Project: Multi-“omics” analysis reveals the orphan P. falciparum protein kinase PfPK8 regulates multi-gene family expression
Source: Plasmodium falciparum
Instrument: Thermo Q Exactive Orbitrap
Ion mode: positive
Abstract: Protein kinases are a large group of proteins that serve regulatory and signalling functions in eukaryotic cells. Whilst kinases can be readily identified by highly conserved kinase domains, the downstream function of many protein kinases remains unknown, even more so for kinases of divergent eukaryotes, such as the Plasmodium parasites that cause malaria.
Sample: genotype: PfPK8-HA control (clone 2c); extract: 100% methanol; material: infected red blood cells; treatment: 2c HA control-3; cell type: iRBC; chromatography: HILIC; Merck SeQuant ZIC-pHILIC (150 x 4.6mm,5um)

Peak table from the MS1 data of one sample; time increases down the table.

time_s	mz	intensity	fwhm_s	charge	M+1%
857	184.047	1.5e5	10	-	-
858	203.052	6.0e5	8	-	-
858	470.144	4.5e5	11	1	20
858	518.293	3.4e5	10	-	-
858	247.166	3.2e5	14	-	-
858	637.651	3.0e5	6	-	-
858	791.192	2.7e5	3	-	-
858	496.104	2.7e5	7	-	-
858	172.169	2.5e5	19	-	-
858	441.343	2.4e5	12	-	-
858	300.084	2.0e5	13	-	-
858	233.113	1.9e5	10	-	-
858	184.100	1.9e5	7	-	-
858	210.089	1.7e5	10	-	-
858	242.115	1.6e5	4	-	-
858	163.060	1.6e5	16	-	-
859	719.539	2.2e5	8	-	-
859	133.063	1.7e5	9	-	-
859	340.804	1.6e5	15	-	-
859	511.075	2.2e5	8	-	-
859	120.072	2.1e5	6	-	-
859	744.553	1.8e5	29	-	-
859	348.773	1.7e5	12	-	-
859	219.134	1.6e5	8	-	-
860	495.101	1.1e6	10	-	-
860	258.087	6.4e5	15	-	-
860	343.154	2.7e5	8	-	-
860	300.129	1.9e5	9	-	-
860	791.561	1.5e5	10	-	-
862	114.055	2.7e5	13	-	-
862	169.086	2.2e5	27	-	-
862	258.139	1.3e6	10	-	-
862	280.092	5.0e5	10	-	-
862	120.075	4.7e5	12	-	-
862	132.052	4.3e5	11	-	-
862	279.119	4.0e5	8	-	-
862	206.055	2.8e5	8	-	-
862	787.667	2.4e5	19	-	-
862	232.154	1.9e5	30	-	-
863	353.107	2.0e5	6	-	-
863	359.192	1.9e5	12	-	-
863	347.249	1.6e5	27	-	-
864	268.191	7.2e5	251	1	15
864	186.016	4.1e5	14	-	-
864	349.265	3.4e5	10	-	-
864	317.097	3.0e5	13	-	-
864	227.064	2.8e5	6	-	-
864	130.967	2.6e5	6	-	-
864	86.060	2.5e5	12	-	-
864	167.034	2.1e5	7	-	-
864	348.755	1.9e5	7	-	-
864	158.154	1.3e5	42	-	-
865	149.058	9.1e5	13	-	-
865	392.287	6.3e5	252	-	-
865	104.071	5.4e5	18	-	-
865	184.051	5.0e5	11	-	-
865	331.755	4.9e5	30	-	-
865	125.000	3.9e5	14	-	-
865	412.797	3.6e5	14	-	-
865	131.034	3.6e5	13	-	-
865	244.154	2.8e5	23	-	-
865	339.251	2.7e5	9	-	-
865	245.186	2.6e5	9	-	-
865	290.117	2.4e5	10	-	-
865	245.149	2.3e5	13	-	-
866	432.220	6.0e5	11	-	-
866	340.303	5.0e5	18	-	-
866	352.135	3.9e5	10	-	-
866	317.154	3.7e5	12	-	-
866	258.066	3.2e5	15	-	-
866	573.251	2.6e5	12	-	-
866	763.227	2.3e5	11	-	-
866	323.164	2.2e5	5	-	-
866	111.044	2.1e5	21	-	-
866	258.181	1.9e5	21	-	-
866	114.091	1.4e5	24	-	-
867	198.089	7.6e5	14	-	-
867	317.082	2.6e5	14	-	-
867	146.165	2.0e5	19	-	-
867	412.304	1.9e5	8	-	-
867	400.218	1.9e5	10	-	-
868	148.011	5.1e5	9	-	-
868	219.098	4.0e5	12	-	-
868	686.345	2.1e5	4	-	-
868	285.119	2.0e5	6	-	-
868	152.032	1.4e5	15	-	-
869	228.099	2.8e5	11	-	-
869	403.193	2.7e5	9	-	-
869	359.148	2.3e5	7	-	-
869	130.063	2.1e5	11	-	-
869	336.048	1.9e5	18	-	-
870	131.053	1.4e6	14	-	-
870	271.090	1.0e6	12	-	-
870	328.111	3.3e5	11	-	-
870	343.306	2.4e5	25	-	-
870	249.080	2.4e5	11	-	-
870	556.193	2.4e5	5	-	-
870	790.625	1.6e5	6	-	-
871	213.026	2.2e5	10	-	-
871	447.025	2.2e5	10	-	-
871	560.079	1.7e5	9	-	-
871	462.349	1.6e5	8	-	-
871	673.145	1.3e5	9	-	-
872	90.055	1.4e6	4	-	-
872	190.082	4.0e5	10	-	-
872	287.064	3.4e5	10	-	-
872	497.208	2.9e5	8	-	-
872	356.756	1.8e5	7	-	-
872	334.259	1.6e5	8	-	-
872	201.087	1.6e5	6	-	-
872	133.085	1.5e5	17	-	-
873	148.041	9.7e5	7	-	-
873	485.200	4.5e5	25	-	-
873	133.074	3.2e5	8	-	-
873	519.189	2.2e5	4	-	-
873	734.567	2.1e5	8	-	-
873	302.565	1.5e5	7	-	-
873	373.254	1.2e5	31	-	-
874	232.101	4.1e5	12	-	-
874	342.133	3.2e5	9	-	-
874	235.689	3.1e5	20	-	-
874	100.112	2.5e5	22	-	-
874	313.249	1.8e5	22	-	-
874	257.150	1.6e5	7	-	-
874	337.136	1.5e5	5	-	-
875	326.182	4.8e5	12	-	-
875	347.192	4.5e5	11	-	-
875	455.117	3.7e5	7	-	-
875	251.164	2.7e5	11	-	-
875	163.595	2.2e5	7	-	-
875	545.293	2.2e5	9	-	-
875	310.114	2.1e5	10	-	-
875	422.105	2.0e5	6	-	-
875	229.155	1.8e5	21	-	-
875	88.076	1.6e5	14	-	-
875	235.172	1.6e5	31	-	-
876	330.046	2.8e5	7	-	-
876	372.269	1.3e5	31	-	-
877	308.064	1.2e6	12	1	11
877	489.115	2.7e5	13	-	-
877	340.804	1.9e5	7	-	-
877	453.410	1.8e5	7	-	-
878	156.090	1.0e6	9	-	-
878	271.104	3.6e5	12	-	-
878	112.050	3.6e5	8	-	-
878	441.160	1.8e5	6	-	-
878	219.027	1.6e5	6	-	-
879	180.087	1.3e6	12	-	-
879	195.080	1.2e6	9	-	-
879	270.118	9.5e5	9	-	-
879	203.052	8.3e5	7	-	-
879	320.074	4.2e5	8	-	-
879	145.049	2.4e5	7	-	-
879	755.140	1.8e5	8	-	-
879	177.091	1.7e5	13	-	-
879	178.059	1.5e5	7	-	-
879	191.066	1.4e5	5	-	-
879	167.034	1.3e5	10	-	-
879	499.258	1.2e5	6	-	-
879	882.606	1.2e5	7	-	-
879	163.060	1.2e5	7	-	-
879	230.095	1.2e6	11	-	-
879	195.003	3.7e5	8	-	-
879	262.068	2.9e5	6	-	-
879	284.127	2.5e5	5	-	-
879	276.195	1.7e5	7	-	-
880	274.103	1.0e6	9	1	16
880	216.120	7.5e5	9	-	-
880	340.215	6.5e5	13	-	-
880	129.066	5.1e5	11	-	-
880	350.149	5.1e5	9	-	-
880	339.251	4.0e5	15	-	-
880	432.174	1.9e5	7	-	-
880	101.071	1.5e5	8	-	-
880	190.047	1.4e5	5	-	-
881	419.177	9.4e5	9	1	19
881	157.074	7.6e5	10	-	-
881	498.256	6.3e5	10	-	-
881	214.083	4.5e5	24	-	-
881	474.219	4.4e5	9	-	-
881	86.096	3.0e5	3	-	-
881	216.159	2.9e5	9	-	-
881	267.082	2.5e5	5	-	-
881	485.332	2.1e5	4	-	-
881	314.108	2.0e5	5	-	-
881	213.159	1.9e5	3	-	-
882	741.125	7.0e5	7	-	-
882	378.069	5.5e5	6	-	-
882	491.128	2.4e5	9	-	-
882	339.092	2.2e5	6	-	-
883	341.764	9.1e5	23	-	-
883	356.086	8.9e5	6	-	-
883	458.081	7.4e5	8	-	-
883	88.039	5.6e5	9	-	-
883	222.029	3.8e5	7	-	-
883	299.712	3.8e5	24	-	-
883	491.158	3.2e5	4	-	-
883	157.086	1.3e5	8	-	-
884	331.254	1.2e6	43	-	-
884	116.034	1.2e6	9	-	-
884	134.033	3.8e5	3	-	-
886	348.257	4.8e5	32	-	-
887	613.295	5.7e5	7	-	-
887	625.112	4.3e5	6	-	-
888	413.288	9.8e5	13	-	-
888	427.106	8.6e5	16	-	-
888	342.070	7.6e5	9	-	-
888	339.108	5.7e5	9	-	-
889	86.096	1.1e6	9	-	-
889	483.150	1.1e6	11	-	-
889	791.154	9.1e5	10	-	-
889	166.062	5.1e5	9	-	-
891	395.161	9.9e5	19	-	-
891	874.236	8.1e5	8	-	-
891	611.101	7.8e5	9	-	-
891	104.107	7.7e5	12	-	-
891	97.028	1.8e5	5	-	-
892	794.166	5.9e5	9	-	-
892	641.739	4.9e5	6	-	-
892	148.589	4.3e5	10	-	-
892	91.784	4.2e5	10	-	-
893	733.270	7.3e5	6	-	-
893	86.096	7.2e5	8	-	-
894	389.121	9.5e5	18	-	-
894	326.046	5.6e5	11	-	-
895	436.746	6.0e5	18	-	-
896	446.119	1.2e6	9	-	-
896	296.172	6.7e5	17	-	-
896	258.110	5.4e5	25	-	-
896	147.028	4.4e5	12	-	-
896	530.091	4.3e5	16	-	-
897	206.055	1.2e6	26	-	-
897	372.249	6.2e5	8	-	-
898	352.124	4.0e5	7	-	-
898	471.112	3.6e5	6	-	-
899	330.142	9.2e5	11	-	-
899	304.161	6.8e5	12	-	-
899	409.121	4.9e5	5	-	-
899	222.029	4.1e5	5	-	-
899	299.220	4.0e5	21	-	-
900	101.071	1.0e6	12	-	-
900	184.012	6.5e5	8	-	-
900	293.145	6.3e5	9	-	-
900	177.100	3.9e5	9	-	-
900	468.100	3.5e5	5	-	-
900	353.193	1.3e5	8	-	-
902	519.113	1.3e6	10	-	-
902	130.060	7.7e5	9	-	-
902	469.339	3.2e5	136	-	-
902	427.160	2.8e5	5	-	-
902	169.058	2.6e5	9	-	-
902	452.358	2.5e5	8	-	-
902	549.124	2.5e5	5	-	-
902	130.066	2.1e5	4	-	-
903	147.055	1.1e6	11	-	-
903	100.076	9.1e5	79	-	-
903	147.099	6.3e5	5	-	-
903	388.252	6.1e5	434	-	-
903	130.037	5.1e5	5	-	-
903	349.264	4.9e5	8	-	-
903	276.119	4.6e5	11	-	-
903	356.256	4.3e5	8	-	-
903	402.268	4.2e5	90	-	-
903	247.166	3.7e5	9	-	-
903	526.373	3.2e5	6	-	-
903	227.677	2.8e5	5	-	-
903	169.086	2.7e5	10	-	-
903	441.343	2.5e5	42	-	-
903	244.154	1.7e5	7	-	-
904	614.137	5.2e5	9	-	-
904	339.251	3.0e5	9	-	-
904	495.124	2.3e5	4	-	-
904	146.092	1.8e5	10	-	-
905	377.167	9.1e5	11	-	-
905	308.064	6.7e5	11	-	-
905	518.129	4.3e5	10	-	-
905	323.145	3.6e5	10	-	-
905	566.137	3.2e5	9	-	-
905	453.054	2.1e5	7	-	-
905	213.159	2.0e5	7	-	-
905	173.056	1.2e5	10	-	-
906	340.216	5.4e5	16	2	39
906	231.170	3.5e5	391	-	-
906	485.333	2.7e5	25	-	-
906	766.111	1.2e5	7	-	-
907	296.029	1.4e6	11	-	-
907	331.254	1.2e6	36	-	-
907	444.174	1.1e6	9	1	21
907	231.135	3.3e5	12	-	-
907	260.149	2.7e5	11	-	-
907	97.029	2.6e5	10	-	-
907	124.039	2.3e5	9	-	-
907	302.565	2.0e5	11	-	-
908	532.120	5.9e5	14	-	-
908	214.062	5.6e5	10	-	-
908	661.163	3.5e5	10	-	-
908	216.159	2.9e5	117	-	-
908	762.597	2.1e5	6	-	-
908	509.093	1.8e5	8	-	-
908	277.731	1.7e5	6	-	-
909	112.050	9.3e5	12	-	-
909	421.157	5.6e5	7	-	-
909	323.120	4.4e5	8	-	-
909	462.350	2.2e5	7	-	-
910	363.150	9.7e5	11	1	19
910	579.145	7.9e5	10	-	-
910	413.790	4.2e5	13	-	-
910	264.040	3.1e5	11	-	-
910	684.095	2.4e5	7	-	-
910	156.063	2.4e5	13	-	-
910	697.540	2.2e5	29	-	-
910	386.113	2.1e5	9	-	-
910	412.304	2.1e5	6	-	-
910	157.074	2.0e5	32	-	-
910	734.567	1.9e5	11	-	-
910	275.088	1.6e5	7	-	-
911	361.183	1.3e6	11	1	17
911	341.764	7.3e5	84	-	-
911	442.185	7.3e5	13	-	-
911	137.046	4.5e5	12	-	-
911	815.699	4.3e5	34	-	-
911	340.225	4.0e5	12	-	-
911	360.060	3.9e5	13	-	-
911	813.683	3.7e5	20	-	-
911	407.140	2.6e5	5	-	-
911	788.614	2.6e5	19	-	-
911	779.119	2.5e5	8	-	-
911	599.400	2.2e5	9	-	-
911	767.111	2.0e5	10	-	-
911	239.139	1.9e5	12	-	-
911	416.169	1.8e5	15	-	-
911	318.203	1.5e5	6	-	-
912	231.078	1.3e6	8	-	-
912	481.108	1.0e6	11	1	19
912	719.204	4.0e5	11	-	-
912	411.056	3.0e5	8	-	-
912	192.138	2.2e5	14	-	-
912	719.541	1.7e5	30	-	-
912	258.145	1.5e5	10	-	-
912	505.177	1.3e5	8	-	-
912	459.223	1.2e5	6	-	-
913	265.114	6.7e5	10	-	-
913	116.034	5.7e5	12	-	-
913	511.096	5.3e5	14	1	30
913	461.188	4.4e5	11	-	-
913	616.176	4.3e5	30	-	-
913	110.071	4.1e5	28	-	-
913	427.231	4.0e5	22	1	42
913	87.055	3.8e5	12	-	-
913	837.160	3.6e5	10	-	-
913	374.237	3.3e5	77	-	-
913	246.064	2.9e5	11	-	-
913	100.112	2.4e5	30	-	-
913	213.048	2.3e5	9	-	-
913	134.058	1.9e5	8	-	-
913	539.113	1.8e5	6	-	-
913	279.003	1.7e5	10	-	-
913	135.065	1.7e5	7	-	-
914	144.138	4.7e5	325	-	-
914	262.103	3.7e5	11	-	-
914	156.090	3.4e5	14	-	-
914	300.204	3.0e5	9	-	-
914	136.589	2.6e5	9	-	-
914	278.098	2.3e5	13	-	-
914	697.100	2.1e5	9	-	-
914	580.148	2.0e5	4	-	-
914	204.134	1.9e5	12	-	-
914	313.249	1.7e5	68	-	-
914	542.221	1.4e5	6	-	-
914	260.169	1.4e5	4	-	-
915	371.036	2.9e5	12	-	-
915	816.701	2.2e5	10	-	-
915	315.095	1.8e5	9	-	-
915	231.053	1.4e5	6	-	-
915	332.257	1.3e5	5	-	-
916	122.586	1.3e6	10	-	-
916	157.080	9.7e5	36	-	-
916	155.043	8.8e5	15	-	-
916	359.156	8.0e5	10	1	23
916	205.082	6.8e5	14	-	-
916	104.061	4.1e5	7	-	-
916	412.796	3.4e5	61	-	-
916	200.201	3.2e5	155	-	-
916	343.306	3.0e5	5	-	-
916	760.584	2.9e5	24	-	-
916	253.079	2.7e5	16	-	-
916	123.088	2.6e5	6	-	-
916	130.966	2.6e5	5	-	-
916	130.086	2.5e5	13	-	-
916	617.180	2.4e5	17	-	-
916	235.689	2.3e5	10	-	-
916	171.017	2.0e5	8	-	-
916	269.194	1.9e5	5	-	-
916	246.145	1.9e5	11	-	-
916	147.113	1.6e5	13	-	-
916	518.256	1.6e5	7	-	-
916	221.176	1.4e5	5	-	-
916	257.149	1.4e5	13	-	-
916	113.060	1.4e5	5	-	-
916	163.075	1.4e5	10	-	-
